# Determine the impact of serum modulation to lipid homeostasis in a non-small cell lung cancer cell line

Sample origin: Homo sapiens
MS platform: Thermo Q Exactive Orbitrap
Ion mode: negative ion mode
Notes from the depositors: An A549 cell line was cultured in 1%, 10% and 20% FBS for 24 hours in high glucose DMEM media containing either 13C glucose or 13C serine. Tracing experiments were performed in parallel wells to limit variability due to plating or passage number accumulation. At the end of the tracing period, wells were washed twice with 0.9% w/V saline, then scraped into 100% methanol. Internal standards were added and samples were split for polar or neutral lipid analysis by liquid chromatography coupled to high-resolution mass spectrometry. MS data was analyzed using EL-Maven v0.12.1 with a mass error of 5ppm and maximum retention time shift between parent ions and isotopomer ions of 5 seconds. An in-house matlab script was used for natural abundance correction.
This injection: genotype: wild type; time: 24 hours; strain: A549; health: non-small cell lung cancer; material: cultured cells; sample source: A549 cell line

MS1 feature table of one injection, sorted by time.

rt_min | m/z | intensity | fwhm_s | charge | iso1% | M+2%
4.37 | 293.179 | 1.0e5 | 44 | - | - | -
4.41 | 205.840 | 4.9e4 | 265 | - | - | -
4.43 | 527.289 | 4.5e4 | 45 | - | - | -
4.45 | 474.289 | 1.8e5 | 42 | 1 | 26 | -
4.45 | 552.274 | 5.2e4 | 46 | - | - | -
4.56 | 500.279 | 2.4e5 | 44 | - | - | -
4.59 | 503.289 | 1.5e5 | 42 | - | - | -
4.59 | 221.842 | 7.2e4 | 311 | - | - | -
4.60 | 501.282 | 6.3e4 | 41 | - | - | -
4.62 | 257.819 | 6.2e4 | 332 | - | - | -
4.75 | 531.347 | 1.4e5 | 44 | - | - | -
4.80 | 531.284 | 1.2e5 | 47 | - | - | -
4.80 | 532.287 | 9.3e4 | 44 | - | - | -
4.80 | 529.277 | 7.1e4 | 45 | - | - | -
4.86 | 528.274 | 2.7e5 | 45 | - | - | -
4.89 | 443.294 | 1.5e5 | 43 | - | - | -
5.93 | 540.331 | 1.5e5 | 50 | - | - | -
6.04 | 219.845 | 1.1e5 | 321 | - | - | -
6.04 | 235.926 | 7.4e4 | 100 | - | - | -
6.04 | 207.837 | 5.1e4 | 326 | - | - | -
6.09 | 304.914 | 5.6e4 | 383 | - | - | -
6.20 | 481.304 | 4.7e4 | 48 | - | - | -
6.24 | 566.348 | 7.2e4 | 64 | - | - | -
6.35 | 478.294 | 9.5e4 | 55 | - | - | -
6.46 | 242.943 | 4.6e4 | 576 | - | - | -
6.67 | 594.343 | 6.4e4 | 48 | - | - | -
6.76 | 321.211 | 4.6e4 | 45 | - | - | -
6.85 | 473.283 | 8.5e4 | 46 | 1 | 32 | -
6.96 | 503.324 | 8.1e4 | 45 | - | - | -
6.99 | 506.289 | 1.2e5 | 46 | 1 | 32 | 11
7.66 | 328.232 | 1.1e5 | 40 | 1 | 22 | -
7.66 | 436.284 | 5.2e4 | 36 | - | - | -
7.69 | 499.357 | 5.0e4 | 38 | - | - | -
7.98 | 472.329 | 9.6e4 | 37 | - | - | -
8.01 | 847.180 | 1.3e5 | 790 | - | - | -
8.23 | 911.193 | 1.5e5 | 772 | - | - | -
8.24 | 1077.215 | 7.1e4 | 159 | - | - | -
8.26 | 975.208 | 1.5e5 | 745 | - | - | -
8.63 | 1078.216 | 7.2e4 | 136 | - | - | -
8.73 | 1167.249 | 1.4e5 | 509 | - | - | -
8.73 | 1142.230 | 7.3e4 | 178 | - | - | -
8.76 | 1039.221 | 1.5e5 | 719 | - | - | -
8.88 | 783.165 | 1.1e5 | 806 | - | - | -
9.29 | 1077.217 | 7.2e4 | 28 | - | - | -
9.53 | 381.338 | 7.0e4 | 36 | - | - | -
9.56 | 569.367 | 7.7e4 | 34 | - | - | -
9.61 | 568.364 | 2.7e5 | 34 | - | - | -
9.62 | 508.341 | 4.4e4 | 35 | - | - | -
9.84 | 1013.713 | 5.0e4 | 139 | - | - | -
9.92 | 480.310 | 6.1e4 | 30 | - | - | -
9.97 | 981.205 | 4.4e4 | 227 | - | - | -
10.09 | 1109.232 | 1.4e5 | 216 | - | - | -
10.12 | 1077.223 | 8.6e4 | 48 | - | - | -
10.40 | 1141.740 | 1.2e5 | 193 | - | - | -
10.40 | 1045.218 | 8.9e4 | 245 | 1 | 28 | -
10.41 | 1077.223 | 9.6e4 | 76 | 2 | 95 | -
10.56 | 1141.239 | 1.5e5 | 192 | - | - | -
10.61 | 531.355 | 7.5e4 | 26 | - | - | -
10.62 | 1109.734 | 1.1e5 | 203 | - | - | -
11.09 | 1173.245 | 1.6e5 | 188 | - | - | -
11.12 | 1173.747 | 1.4e5 | 186 | - | - | -
11.12 | 1174.246 | 6.2e4 | 132 | - | - | -
11.26 | 1045.719 | 7.4e4 | 147 | - | - | -
11.38 | 464.315 | 7.4e4 | 22 | 1 | 25 | -
11.43 | 587.411 | 2.3e5 | 26 | - | - | -
11.50 | 588.414 | 7.4e4 | 26 | 1 | 26 | -
11.59 | 356.263 | 7.8e4 | 28 | 1 | 29 | -
11.61 | 1077.221 | 7.0e4 | 9 | - | - | -
11.66 | 1174.246 | 5.6e4 | 10 | - | - | -
11.72 | 1077.222 | 8.3e4 | 17 | - | - | -
11.93 | 1174.247 | 5.0e4 | 52 | - | - | -
11.95 | 1077.222 | 7.8e4 | 15 | - | - | -
12.14 | 340.203 | 5.0e4 | 426 | - | - | -
12.22 | 1077.221 | 6.6e4 | 4 | - | - | -
12.29 | 355.158 | 6.6e4 | 26 | - | - | -
12.37 | 484.306 | 4.9e4 | 15 | - | - | -
12.37 | 255.233 | 4.5e4 | 25 | - | - | -
12.38 | 1077.221 | 7.2e4 | 15 | - | - | -
12.44 | 207.139 | 6.0e4 | 850 | - | - | -
12.65 | 534.303 | 7.0e4 | 12 | 1 | 26 | -
12.67 | 423.385 | 1.9e5 | 14 | 1 | 26 | -
12.84 | 655.161 | 4.4e4 | 123 | - | - | -
12.93 | 312.172 | 8.9e4 | 642 | - | - | -
12.93 | 584.301 | 6.7e4 | 11 | - | - | -
13.04 | 453.395 | 6.3e4 | 15 | 1 | 33 | -
13.22 | 493.427 | 4.5e4 | 13 | - | - | -
13.24 | 533.292 | 5.4e4 | 12 | - | - | -
13.32 | 437.400 | 5.3e4 | 12 | - | - | -
13.78 | 719.151 | 9.2e4 | 802 | 1 | 23 | -
14.06 | 551.469 | 4.5e4 | 20 | - | - | -
14.13 | 669.461 | 4.9e4 | 53 | - | - | -
14.15 | 492.346 | 1.3e5 | 11 | 1 | 31 | -
14.41 | 793.541 | 6.7e4 | 10 | - | - | -
14.42 | 1072.196 | 2.2e5 | 322 | - | - | -
14.42 | 944.169 | 2.1e5 | 304 | - | - | -
14.56 | 793.136 | 9.9e4 | 289 | - | - | -
14.57 | 752.127 | 9.3e4 | 272 | - | - | -
14.57 | 316.948 | 5.5e4 | 349 | - | - | -
14.59 | 881.156 | 6.8e4 | 330 | - | - | -
14.61 | 1178.220 | 5.0e4 | 237 | - | - | -
